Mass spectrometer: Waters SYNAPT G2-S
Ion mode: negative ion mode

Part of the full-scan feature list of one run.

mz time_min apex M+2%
572.213 1.42 9.1e2 -
614.165 1.42 7.3e2 -
403.175 1.42 6.6e2 -
186.022 1.42 5.6e2 -
852.328 1.42 4.4e2 -
497.082 1.42 3.8e2 -
735.245 1.42 3.7e2 -
529.075 1.42 3.6e2 -
446.195 1.44 3.1e3 -
361.106 1.44 3.0e3 -
476.092 1.44 2.1e3 -
504.226 1.44 1.8e3 -
430.223 1.44 1.7e3 -
589.316 1.44 1.3e3 -
334.049 1.44 8.3e2 -
230.012 1.44 7.8e2 -
351.077 1.44 7.8e2 -
411.088 1.44 6.2e2 -
514.181 1.44 6.0e2 -
413.120 1.44 5.3e2 -
219.983 1.44 4.9e2 -
879.375 1.44 4.1e2 -
583.299 1.44 3.8e2 -
377.167 1.44 3.7e2 -
715.344 1.44 3.6e2 -
598.286 1.44 3.4e2 -
345.134 1.45 2.5e3 -
436.239 1.45 1.9e3 -
487.125 1.45 8.3e2 -
657.302 1.45 8.3e2 -
794.287 1.45 6.6e2 -
498.075 1.45 6.5e2 -
498.210 1.45 6.2e2 -
640.202 1.45 5.4e2 -
599.271 1.45 5.2e2 -
243.104 1.45 4.4e2 -
316.105 1.45 4.2e2 -
742.387 1.45 3.9e2 -
725.291 1.45 3.8e2 -
232.028 1.45 3.6e2 -
429.094 1.45 3.6e2 -
565.067 1.45 3.4e2 -
260.045 1.47 2.3e3 -
445.216 1.47 2.3e3 -
351.150 1.47 1.4e3 -
405.113 1.47 1.1e3 -
314.121 1.47 5.6e2 -
328.032 1.47 5.1e2 -
415.205 1.47 4.4e2 -
862.273 1.47 3.6e2 -
335.105 1.47 3.4e2 -
346.056 1.50 2.5e3 -
641.211 1.50 2.1e3 -
709.199 1.50 9.7e2 -
624.109 1.50 9.0e2 -
355.184 1.50 7.9e2 -
325.999 1.50 6.8e2 -
673.148 1.50 5.2e2 -
387.033 1.50 5.1e2 -
436.119 1.50 3.7e2 -
546.093 1.50 3.7e2 -
556.123 1.52 2.0e3 -
211.001 1.52 8.5e2 -
777.185 1.52 5.2e2 -
636.120 1.52 3.9e2 -
363.111 1.52 3.5e2 -
488.136 1.53 3.5e3 -
295.127 1.53 3.4e3 -
379.086 1.53 1.8e3 -
726.300 1.53 1.1e3 -
567.208 1.53 9.5e2 -
579.114 1.53 5.9e2 -
764.128 1.53 4.4e2 -
1016.366 1.53 4.3e2 -
726.181 1.53 4.1e2 -
500.100 1.53 3.8e2 -
226.108 1.53 3.6e2 -
493.109 1.53 3.6e2 -
573.225 1.55 2.6e3 -
452.086 1.55 2.4e3 18
863.284 1.55 2.0e3 -
325.107 1.55 1.5e3 -
778.190 1.55 1.5e3 17
605.162 1.55 8.6e2 -
704.193 1.55 7.6e2 -
585.186 1.55 6.7e2 -
931.275 1.55 6.6e2 -
405.064 1.55 5.8e2 -
635.192 1.55 5.4e2 -
478.106 1.55 5.3e2 -
583.180 1.55 4.9e2 -
573.129 1.55 4.8e2 -
735.278 1.55 4.7e2 -
669.146 1.55 4.4e2 -
1068.255 1.55 4.3e2 -
427.098 1.55 4.1e2 -
772.180 1.55 3.6e2 -
578.162 1.55 3.6e2 -
589.071 1.57 2.3e3 -
611.054 1.57 1.9e3 -
615.093 1.57 1.7e3 46
387.025 1.57 1.6e3 -
1137.255 1.57 1.5e3 -
1000.269 1.57 1.3e3 -
535.152 1.57 1.3e3 -
482.117 1.57 1.3e3 -
722.173 1.57 1.2e3 -
573.110 1.57 1.2e3 -
588.063 1.57 7.9e2 -
863.164 1.57 7.5e2 -
905.147 1.57 7.3e2 -
901.113 1.57 7.0e2 -
92.026 1.57 6.6e2 -
846.186 1.57 6.2e2 -
552.192 1.57 6.0e2 -
492.169 1.57 5.9e2 -
1153.350 1.57 5.4e2 -
857.263 1.57 4.4e2 -
1009.249 1.57 4.4e2 -
267.575 1.57 3.8e2 -
741.136 1.57 3.7e2 -
693.108 1.59 2.5e3 -
778.199 1.59 2.5e3 10
872.262 1.59 1.8e3 -
915.181 1.59 1.6e3 -
719.186 1.59 1.6e3 -
414.069 1.59 9.3e2 -
619.102 1.59 7.3e2 -
697.205 1.59 7.0e2 -
356.968 1.59 6.5e2 -
862.205 1.59 5.9e2 -
550.105 1.59 5.9e2 -
983.172 1.59 4.8e2 -
421.098 1.59 4.6e2 -
641.091 1.59 4.5e2 -
1162.318 1.59 4.1e2 -
425.092 1.59 3.9e2 -
804.214 1.59 3.9e2 -
914.171 1.59 3.6e2 -
647.103 1.59 3.5e2 -
403.048 1.60 1.7e3 -
572.145 1.60 1.6e3 -
366.998 1.60 1.1e3 -
761.094 1.60 1.1e3 -
591.177 1.60 8.3e2 -
514.151 1.60 5.8e2 -
650.188 1.60 5.7e2 -
640.134 1.60 4.0e2 -
323.008 1.60 3.9e2 -
613.147 1.60 3.5e2 -
413.004 1.60 3.4e2 -
103.040 1.62 1.7e3 -
397.030 1.62 1.4e3 -
539.022 1.62 1.2e3 -
224.059 1.62 6.3e2 -
435.160 1.62 5.7e2 -
465.017 1.62 5.4e2 -
244.119 1.62 4.5e2 -
855.158 1.62 3.7e2 -
600.994 1.62 3.6e2 -
350.072 1.64 2.1e3 -
360.127 1.64 2.0e3 -
471.035 1.64 1.7e3 -
224.090 1.64 1.4e3 -
202.109 1.64 9.3e2 -
150.042 1.64 9.1e2 -
171.027 1.64 7.0e2 -
284.111 1.64 6.7e2 -
607.266 1.64 6.4e2 -
286.060 1.64 6.4e2 -
292.139 1.64 5.7e2 -
350.099 1.64 5.5e2 -
555.152 1.64 5.2e2 -
402.036 1.64 4.8e2 -
270.095 1.65 6.4e2 -
330.117 1.65 5.9e2 -
465.102 1.65 5.0e2 -
224.056 1.65 4.7e2 -
787.166 1.65 4.2e2 -
266.061 1.65 3.8e2 -
451.106 1.68 2.8e3 -
565.100 1.68 2.2e3 -
487.083 1.68 1.0e3 33
701.074 1.68 7.4e2 -
655.068 1.68 7.1e2 -
360.062 1.68 6.5e2 -
182.046 1.68 6.4e2 -
744.251 1.68 5.8e2 -
881.237 1.68 5.1e2 -
513.078 1.68 5.0e2 -
551.032 1.68 4.3e2 -
138.056 1.68 3.5e2 -
236.091 1.68 3.4e2 -
587.081 1.70 1.4e3 -
633.087 1.70 8.9e2 -
723.056 1.70 5.7e2 -
581.066 1.70 5.0e2 -
859.256 1.70 4.6e2 -
769.062 1.70 4.0e2 -
619.019 1.70 3.4e2 -
